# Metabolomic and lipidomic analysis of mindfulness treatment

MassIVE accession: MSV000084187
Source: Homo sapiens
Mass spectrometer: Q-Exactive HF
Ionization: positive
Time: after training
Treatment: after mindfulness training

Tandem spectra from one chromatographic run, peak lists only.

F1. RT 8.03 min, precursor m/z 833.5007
Peak m/z,intensity
86.097,44
125.000,12
146.982,22
184.073,100
185.077,30
186.078,12
514.459,68
638.452,22
697.524,74

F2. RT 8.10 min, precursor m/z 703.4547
Peak m/z,intensity
86.097,14
125.000,9
184.073,100
185.077,30
186.078,12
703.452,24

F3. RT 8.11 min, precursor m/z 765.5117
Peak m/z,intensity
71.074,4
86.097,42
146.982,28
184.073,6
392.771,4
411.771,4
465.022,5
501.353,5
514.460,100
638.449,9
697.525,64

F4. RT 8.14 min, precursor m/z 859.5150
Peak m/z,intensity
86.097,38
146.982,29
184.073,7
540.476,78
664.469,19
723.542,100

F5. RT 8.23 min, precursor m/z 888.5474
Peak m/z,intensity
86.097,35
120.022,7
124.938,10
168.964,23
184.074,47
228.038,7
435.241,7
540.475,28
642.426,100
664.469,10
723.540,14

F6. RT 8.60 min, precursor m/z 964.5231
Peak m/z,intensity
67.055,4
81.071,5
86.097,32
95.086,4
146.982,45
645.484,49
769.474,12
828.551,100

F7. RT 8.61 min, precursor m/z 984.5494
Peak m/z,intensity
86.097,24
146.982,15
665.508,100
789.496,22
848.576,89

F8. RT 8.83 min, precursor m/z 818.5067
Peak m/z,intensity
86.097,36
125.000,11
162.956,10
184.073,100
759.432,13
818.509,28

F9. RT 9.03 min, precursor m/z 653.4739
Peak m/z,intensity
57.954,4
67.910,4
207.105,28
317.208,23
653.474,100

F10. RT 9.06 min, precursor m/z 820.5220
Peak m/z,intensity
61.972,5
71.074,9
86.097,85
162.955,41
184.073,96
186.078,7
333.002,6
453.477,7
567.079,6
592.527,5
761.447,28
820.523,100

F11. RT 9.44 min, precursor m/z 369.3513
Peak m/z,intensity
81.070,19
83.086,12
93.070,10
95.086,20
107.086,11
109.101,15
121.101,10
135.117,15
147.117,27
149.132,12
161.132,27
208.798,11
215.179,12
369.350,100

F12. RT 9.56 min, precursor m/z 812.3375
Peak m/z,intensity
86.097,23
125.000,9
146.982,5
184.073,100
794.605,10

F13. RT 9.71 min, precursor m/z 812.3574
Peak m/z,intensity
86.097,17
125.000,9
184.073,100
185.076,5
186.078,7
794.604,13

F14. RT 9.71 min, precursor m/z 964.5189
Peak m/z,intensity
86.097,31
146.982,42
300.141,4
623.493,4
645.484,48
769.469,13
828.384,5
828.550,100

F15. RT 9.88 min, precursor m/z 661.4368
Peak m/z,intensity
57.071,27
162.064,3
325.061,16
381.123,40
427.242,4
437.186,61
468.360,4
490.696,5
493.250,82
549.311,69
605.380,35
661.435,100

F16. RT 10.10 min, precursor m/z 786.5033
Peak m/z,intensity
57.071,6
67.055,17
81.071,16
86.097,9
91.055,15
93.070,14
95.086,16
120.966,90
164.008,60
184.073,47
185.077,8
645.484,47
743.456,16
786.499,100

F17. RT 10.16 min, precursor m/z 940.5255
Peak m/z,intensity
81.070,5
86.097,32
146.982,49
313.273,7
599.498,6
621.486,49
745.477,12
804.551,100

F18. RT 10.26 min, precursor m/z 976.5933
Peak m/z,intensity
86.097,16
184.073,100
782.568,30

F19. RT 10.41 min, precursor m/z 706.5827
Peak m/z,intensity
86.097,17
87.100,5
125.000,9
184.073,100
185.077,39
186.078,34
187.081,5
706.584,8

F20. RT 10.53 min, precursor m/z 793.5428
Peak m/z,intensity
86.097,38
87.100,7
125.000,12
146.982,13
184.073,100
185.077,29
186.078,20
542.490,31
666.485,7
725.556,27

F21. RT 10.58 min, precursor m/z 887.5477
Peak m/z,intensity
86.097,47
146.982,39
184.073,17
222.020,5
568.504,90
692.494,18
751.571,100

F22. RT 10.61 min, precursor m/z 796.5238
Peak m/z,intensity
71.074,5
86.097,66
125.000,10
162.956,23
184.073,100
185.076,5
198.089,4
737.448,17
796.521,51

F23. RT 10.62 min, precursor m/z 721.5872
Peak m/z,intensity
86.097,14
125.000,8
146.981,19
184.073,100
597.483,7
721.589,5

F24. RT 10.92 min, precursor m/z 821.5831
Peak m/z,intensity
60.081,5
86.097,19
125.000,11
184.073,100
185.077,25
186.078,12

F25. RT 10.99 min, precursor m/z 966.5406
Peak m/z,intensity
86.097,40
146.981,57
341.304,5
647.502,63
771.484,8
830.567,100

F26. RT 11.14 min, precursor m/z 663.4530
Peak m/z,intensity
57.071,18
327.078,52
383.141,49
439.203,55
495.266,100
551.329,31
607.391,51
663.453,36

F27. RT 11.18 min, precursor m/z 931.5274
Peak m/z,intensity
268.980,8
286.990,100
485.202,6
654.551,13
931.518,41

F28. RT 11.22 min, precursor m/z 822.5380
Peak m/z,intensity
60.082,4
86.097,27
125.000,9
162.956,7
184.073,100
763.469,5
822.544,18

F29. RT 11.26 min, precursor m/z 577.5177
Peak m/z,intensity
57.071,16
67.055,16
69.071,17
71.086,16
79.055,4
81.070,24
83.086,16
85.102,10
93.070,3
95.086,26
97.101,5
109.101,11
121.101,6
577.516,100

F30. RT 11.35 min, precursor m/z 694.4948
Peak m/z,intensity
57.071,9
208.174,12
327.078,27
383.139,43
439.203,60
495.265,100
551.328,39
607.391,28
663.453,74
694.498,4

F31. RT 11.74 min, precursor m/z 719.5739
Peak m/z,intensity
86.097,16
125.000,9
184.073,100
185.077,15
719.578,12

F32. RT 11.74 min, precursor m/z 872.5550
Peak m/z,intensity
71.074,6
86.097,100
162.956,40
184.073,28
505.232,5
813.489,50
872.554,98

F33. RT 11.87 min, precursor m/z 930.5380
Peak m/z,intensity
86.097,29
146.982,88
164.020,6
184.211,6
208.265,5
311.963,6
508.179,7
589.525,7
611.498,36
664.296,7
735.507,8
794.571,100

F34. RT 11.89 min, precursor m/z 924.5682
Peak m/z,intensity
86.097,29
91.054,4
95.086,4
146.982,46
651.533,7
673.516,52
797.505,11
856.582,100

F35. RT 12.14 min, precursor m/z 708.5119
Peak m/z,intensity
57.070,9
63.929,4
71.067,4
133.086,5
184.072,6
327.078,29
383.139,38
439.203,55
495.265,100
551.329,43
607.388,28
640.494,6
663.452,79
708.507,22

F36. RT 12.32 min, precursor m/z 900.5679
Peak m/z,intensity
81.070,5
86.097,44
95.086,4
146.982,69
341.305,5
627.531,5
649.518,65
832.415,6
832.581,100

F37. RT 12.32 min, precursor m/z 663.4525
Peak m/z,intensity
57.071,17
327.077,55
383.141,55
421.105,5
439.200,52
495.266,100
551.332,29
607.390,43
663.452,33

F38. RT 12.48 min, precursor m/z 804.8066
Peak m/z,intensity
71.074,5
86.097,39
125.000,12
184.073,100
478.327,6

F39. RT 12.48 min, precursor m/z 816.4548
Peak m/z,intensity
86.097,19
125.000,8
184.073,100
185.077,12
186.078,6

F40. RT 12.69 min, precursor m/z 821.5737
Peak m/z,intensity
60.081,4
86.097,37
125.000,10
146.982,14
184.073,100
185.076,15
186.078,6
570.522,34
694.512,11
753.588,36

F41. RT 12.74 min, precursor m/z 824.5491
Peak m/z,intensity
86.097,34
125.000,9
162.955,11
184.073,100
185.077,9
198.088,10

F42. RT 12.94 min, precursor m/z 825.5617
Peak m/z,intensity
86.097,27
125.000,9
162.955,7
184.073,100
185.077,15
825.561,14

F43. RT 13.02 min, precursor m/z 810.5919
Peak m/z,intensity
86.097,21
125.000,9
146.982,11
184.073,100
185.077,7
810.589,15

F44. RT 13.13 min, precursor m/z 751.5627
Peak m/z,intensity
75.090,2
86.097,2
95.087,2
184.074,15
185.077,4
186.079,2
283.866,2
347.197,3
365.209,31
383.219,23
403.352,2
751.566,100

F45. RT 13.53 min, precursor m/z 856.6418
Peak m/z,intensity
86.097,17
125.000,9
184.073,100
856.641,11

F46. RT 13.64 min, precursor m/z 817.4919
Peak m/z,intensity
86.097,17
87.100,4
125.000,10
184.073,100
185.077,22
186.077,13

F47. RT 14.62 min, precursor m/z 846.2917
Peak m/z,intensity
73.047,31
91.058,29
149.045,36
167.055,38
221.084,67
225.043,73
227.022,10
239.095,100
281.051,11
295.103,51
299.061,41
313.113,5
355.072,5
369.122,45

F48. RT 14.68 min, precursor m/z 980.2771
Peak m/z,intensity
73.047,58
91.058,68
149.045,42
167.055,43
221.084,34
225.043,44
239.095,46
281.051,24
285.009,23
299.061,100
355.069,46
359.028,43
429.088,59
503.107,38

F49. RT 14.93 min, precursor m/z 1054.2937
Peak m/z,intensity
73.047,51
91.058,56
149.045,34
167.055,40
221.084,37
225.042,43
239.095,55
281.051,21
285.009,28
299.061,84
355.069,100
359.028,29
429.088,34
503.107,28

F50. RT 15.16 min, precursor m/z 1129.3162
Peak m/z,intensity
91.058,75
149.045,46
167.055,52
221.084,46
225.043,60
239.095,86
285.009,36
299.061,100
300.063,30
355.069,98
356.070,49
359.028,49
429.088,65
430.089,41

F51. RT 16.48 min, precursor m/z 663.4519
Peak m/z,intensity
57.071,15
327.078,47
383.141,48
439.202,51
495.265,100
551.323,30
607.389,36
663.453,32

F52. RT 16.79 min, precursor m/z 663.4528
Peak m/z,intensity
57.071,19
327.078,50
383.141,46
439.203,56
495.266,100
551.327,32
607.391,41
663.454,38

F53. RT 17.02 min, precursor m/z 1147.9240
Peak m/z,intensity
202.061,11
263.126,7
317.209,16
333.205,8
335.220,14
425.341,8
468.359,30
611.467,10
631.471,28
685.554,8
701.548,24
703.561,35
979.809,30
1147.923,100

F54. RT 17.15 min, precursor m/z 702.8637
Peak m/z,intensity
90.977,90
158.964,61
226.951,100
362.926,32
386.313,4
430.912,39

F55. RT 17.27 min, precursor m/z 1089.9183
Peak m/z,intensity
308.827,2
417.045,2
721.574,45
735.667,2
1089.917,100

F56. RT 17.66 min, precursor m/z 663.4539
Peak m/z,intensity
57.071,19
95.086,4
327.078,41
383.141,35
439.203,52
495.265,100
551.327,30
607.389,31
663.457,33

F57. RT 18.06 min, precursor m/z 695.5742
Peak m/z,intensity
83.001,6
106.917,7
108.860,7
327.228,15
625.783,7
695.570,100

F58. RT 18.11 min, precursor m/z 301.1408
Peak m/z,intensity
62.982,26
232.979,46
301.140,100

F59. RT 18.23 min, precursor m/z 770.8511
Peak m/z,intensity
90.977,82
119.068,5
158.964,52
226.951,100
362.926,25
430.915,30
448.032,5

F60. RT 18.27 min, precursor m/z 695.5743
Peak m/z,intensity
50.900,4
87.096,5
327.230,8
470.500,6
586.028,6
695.569,100
